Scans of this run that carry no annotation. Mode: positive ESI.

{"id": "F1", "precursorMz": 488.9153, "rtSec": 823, "data": [[90.9789, 14], [107.0838, 11], [117.9698, 13], [134.9955, 10], [147.0049, 12], [148.9825, 100], [161.0889, 10], [162.9994, 13], [173.0630, 11], [173.0839, 10], [184.8902, 9], [186.1141, 18], [188.1207, 10], [191.7808, 12], [207.0657, 10], [213.0119, 18], [214.0108, 11], [216.9712, 36], [218.9134, 10], [227.1041, 11], [235.0184, 11], [255.0628, 9], [261.1143, 9], [287.1586, 11], [297.1012, 10], [310.0783, 11], [323.1613, 14], [351.1605, 11], [365.1555, 10], [369.2618, 9], [405.2282, 9], [444.3395, 11], [485.2611, 10], [487.2116, 10], [487.3638, 18], [487.4090, 15]]}

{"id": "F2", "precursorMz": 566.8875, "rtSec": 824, "data": [[90.9760, 33], [107.9640, 7], [135.0023, 7], [158.9649, 56], [159.9694, 13], [161.0155, 16], [162.9999, 19], [163.0348, 8], [165.0104, 8], [175.9541, 7], [178.0168, 13], [182.2078, 7], [184.9847, 8], [191.0264, 11], [205.0824, 7], [213.0049, 18], [214.9890, 9], [221.0025, 7], [226.9525, 100], [227.9506, 12], [275.0430, 8], [282.2854, 9], [296.9538, 9], [311.2905, 8], [311.8800, 8], [322.1471, 8], [329.1960, 8], [343.2223, 12], [344.1161, 9], [354.9827, 7], [361.0343, 7], [362.9125, 9], [376.8714, 7], [380.1741, 8], [434.1244, 7], [468.1399, 8]]}

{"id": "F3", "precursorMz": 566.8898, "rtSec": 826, "data": [[90.9754, 8], [95.0855, 8], [140.9774, 12], [148.9835, 8], [150.0255, 7], [154.0797, 7], [158.9651, 56], [161.0167, 11], [162.0185, 7], [162.9996, 12], [172.1018, 8], [173.0994, 9], [190.9776, 10], [193.9504, 8], [209.0007, 9], [210.2469, 7], [211.1010, 8], [213.0172, 8], [217.0866, 10], [226.9526, 100], [261.1140, 7], [267.0451, 13], [273.0322, 8], [275.0856, 8], [310.3181, 15], [319.0681, 8], [331.9642, 7], [335.0341, 12], [344.2227, 8], [361.1285, 7], [373.1909, 8], [382.8529, 10], [430.9243, 7], [563.3817, 9], [564.3777, 8], [564.6375, 13]]}

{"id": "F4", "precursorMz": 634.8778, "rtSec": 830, "data": [[69.0065, 11], [87.0464, 12], [90.9769, 12], [107.9683, 10], [158.9640, 46], [159.0169, 11], [161.0170, 17], [162.9995, 10], [175.9626, 11], [177.0450, 11], [177.1138, 11], [191.0385, 11], [194.0921, 10], [226.9541, 100], [228.9635, 10], [229.0056, 15], [231.0032, 13], [233.9594, 10], [267.0396, 12], [271.0394, 12], [277.0448, 10], [282.7783, 10], [289.0198, 10], [294.9346, 11], [296.9906, 12], [303.1590, 10], [315.0020, 10], [315.1961, 10], [319.2286, 14], [330.1782, 10], [335.0264, 14], [348.9901, 10], [358.2039, 10], [365.1070, 36], [405.0247, 11], [632.4349, 12]]}

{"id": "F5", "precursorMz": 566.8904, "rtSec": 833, "data": [[89.9920, 10], [90.9785, 24], [107.9712, 11], [146.9642, 10], [158.9656, 72], [161.0085, 10], [162.9953, 22], [175.9492, 10], [177.0150, 38], [177.0452, 10], [184.8905, 15], [187.9984, 10], [211.1680, 10], [217.0053, 10], [219.0717, 10], [226.9525, 100], [230.9834, 10], [245.0059, 17], [245.0739, 12], [254.0991, 10], [267.0442, 26], [290.0618, 11], [312.3219, 17], [314.0681, 11], [335.0370, 16], [365.1060, 42], [366.1082, 23], [366.2016, 10], [367.1037, 10], [403.0233, 19], [520.2360, 10], [524.3655, 11], [563.3976, 12], [564.6092, 12], [565.3206, 11], [565.3751, 12]]}

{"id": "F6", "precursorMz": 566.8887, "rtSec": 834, "data": [[87.0425, 11], [90.9771, 24], [107.9681, 13], [132.9912, 10], [150.0378, 11], [158.9655, 63], [162.9997, 14], [164.9185, 9], [177.0148, 32], [184.8928, 11], [185.1010, 14], [207.0256, 10], [219.0594, 11], [226.9524, 100], [228.9571, 10], [233.1267, 9], [238.1431, 11], [245.0049, 10], [246.1076, 10], [257.0954, 9], [267.0479, 24], [267.1976, 11], [268.0424, 10], [295.9442, 10], [310.1412, 12], [310.9925, 10], [335.0299, 19], [337.0981, 10], [343.2188, 15], [345.2002, 18], [357.2296, 10], [365.1071, 14], [367.1541, 11], [403.0303, 15], [432.9697, 9], [545.3542, 10]]}

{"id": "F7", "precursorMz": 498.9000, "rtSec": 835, "data": [[60.0842, 7], [90.9781, 10], [107.9651, 7], [131.8932, 8], [135.0047, 8], [158.9650, 56], [161.0167, 11], [162.9969, 13], [170.9643, 9], [172.9976, 7], [175.0351, 9], [176.9734, 7], [188.0279, 9], [201.0487, 6], [203.1031, 6], [212.9797, 8], [213.0076, 7], [216.9667, 6], [226.9518, 42], [227.9580, 9], [229.0852, 7], [262.1077, 7], [267.0450, 13], [268.0464, 7], [279.1096, 7], [297.1080, 8], [302.2490, 7], [334.9992, 6], [347.0866, 7], [362.1570, 7], [365.1057, 100], [365.1698, 6], [366.1083, 14], [415.2723, 7], [455.2625, 7], [497.3111, 8]]}

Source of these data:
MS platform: maXis
Method: RPLC positive mode, maXis impact HD
Run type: blank
Study: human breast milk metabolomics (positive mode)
